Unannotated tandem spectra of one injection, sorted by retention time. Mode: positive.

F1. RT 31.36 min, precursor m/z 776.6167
           m/e  INTENSITY [%]
      277.2799              6
      371.3169             14
      392.2686             36
      446.8854              9
      506.2154             16
      524.2656             42
      538.1989              8
      591.4138             58
      593.2532              9
      607.3359             12
      613.3610              8
      615.4668              6
      633.5375              6
      634.5126             21
      635.3837             69
      644.0496              6
      653.4052              9
      716.5222              9
      733.2949            100
      741.4722              7
      758.4118             21
      760.5427              6

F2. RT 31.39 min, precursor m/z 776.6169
           m/e  INTENSITY [%]
      266.2038              6
      311.1954              7
      385.1738              7
      390.1207              5
      392.2289             21
      448.0384              4
      478.3062              6
      492.1604             31
      506.2062             15
      524.2422             16
      591.4085             81
      607.6964              4
      628.1163              4
      631.9681              4
      633.4691              5
      634.3809              9
      635.1836            100
      671.2120              6
      679.2780              5
      693.5301              6
      733.2317             34
      759.2732              6

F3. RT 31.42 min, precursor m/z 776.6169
           m/e  INTENSITY [%]
      311.0293              5
      363.0393              5
      369.1925              5
      385.1678             16
      392.0644             39
      395.3658              5
      478.3758             18
      482.9700              9
      492.1967             14
      506.2169              5
      524.3364              6
      591.2889             84
      593.0714              7
      633.3322              7
      634.5264             15
      635.4095            100
      730.1124              6
      733.0339             74
      733.5385             14
      734.2905              6
      741.3028              5
      758.4127             10

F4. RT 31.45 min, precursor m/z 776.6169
           m/e  INTENSITY [%]
      385.9534              4
      392.2139             14
      478.2624              6
      492.1207             17
      506.4561              5
      524.2241             20
      538.4133             13
      562.4021              9
      591.2252             51
      633.4487              6
      635.0540            100
      635.6122             10
      652.4524              4
      718.3815              4
      720.5378              6
      733.0800             85
      758.0254              9
      766.7817              6

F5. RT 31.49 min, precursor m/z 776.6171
           m/e  INTENSITY [%]
      390.2197             13
      392.1173             21
      422.7041              5
      463.9843              9
      478.0210             10
      491.0880              6
      492.2420             20
      506.4029             10
      524.2756             34
      591.2421             75
      633.5207             14
      634.3328             10
      635.2346            100
      656.9229             10
      658.4579              6
      677.4634              5
      731.2002              6
      733.3588             64
      740.7926             12
      741.3049              4
      757.7170              5
      758.6867             15

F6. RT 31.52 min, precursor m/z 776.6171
           m/e  INTENSITY [%]
      294.3255              4
      364.2768              6
      390.1514             13
      392.1344             21
      466.2081              7
      492.4009              6
      506.3524             11
      524.1862             38
      591.3469             52
      591.9484              4
      633.1904             14
      634.3678              8
      635.2598            100
      733.3067             60
      758.2068             19

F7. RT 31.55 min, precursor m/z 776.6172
           m/e  INTENSITY [%]
      392.1488             11
      434.2015              5
      492.2680              8
      506.1891              8
      520.2980              6
      523.9711              7
      538.3141              6
      591.2259             40
      632.5416              5
      633.3218              9
      634.2635              9
      635.2052            100
      673.8702              5
      695.5665              7
      733.2916             42
      740.8302              5
      758.4353             10

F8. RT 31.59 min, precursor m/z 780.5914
           m/e  INTENSITY [%]
      294.1681             16
      364.1018              7
      389.1349             31
      390.1384             16
      391.1866              6
      392.1200            100
      418.1322              6
      639.2483              7
      762.2426             10

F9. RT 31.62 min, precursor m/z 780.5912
           m/e  INTENSITY [%]
      294.1897             15
      364.2138              6
      389.1350             29
      390.1084             12
      392.1266            100
      418.1241              5
      639.1913              7
      762.2654             12

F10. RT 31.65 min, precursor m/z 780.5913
           m/e  INTENSITY [%]
      294.1509             15
      364.0906              4
      389.1454             27
      390.1024              8
      392.0876            100
      639.1587              5
      762.2433             10

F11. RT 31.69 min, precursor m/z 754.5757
           m/e  INTENSITY [%]
      294.1849             11
      363.0832             16
      364.0731             15
      391.1812              6
      392.1157            100
      736.2093             10

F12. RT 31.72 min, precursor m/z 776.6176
           m/e  INTENSITY [%]
      392.2210             13
      492.2352             11
      524.2455             12
      591.2991             28
      633.3710              5
      634.3945              8
      635.2002             99
      659.3239              4
      733.1679            100
      758.3560             16

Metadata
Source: Homo sapiens
Preparation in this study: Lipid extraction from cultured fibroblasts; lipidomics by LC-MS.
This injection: genotype: PEX11 knockdown; material: fibroblast cells; treatment: human cytomegalovirus infection
Project: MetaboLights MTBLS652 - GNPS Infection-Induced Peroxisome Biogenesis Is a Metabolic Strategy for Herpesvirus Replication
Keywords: GNPS Metabolomics MetaboLights
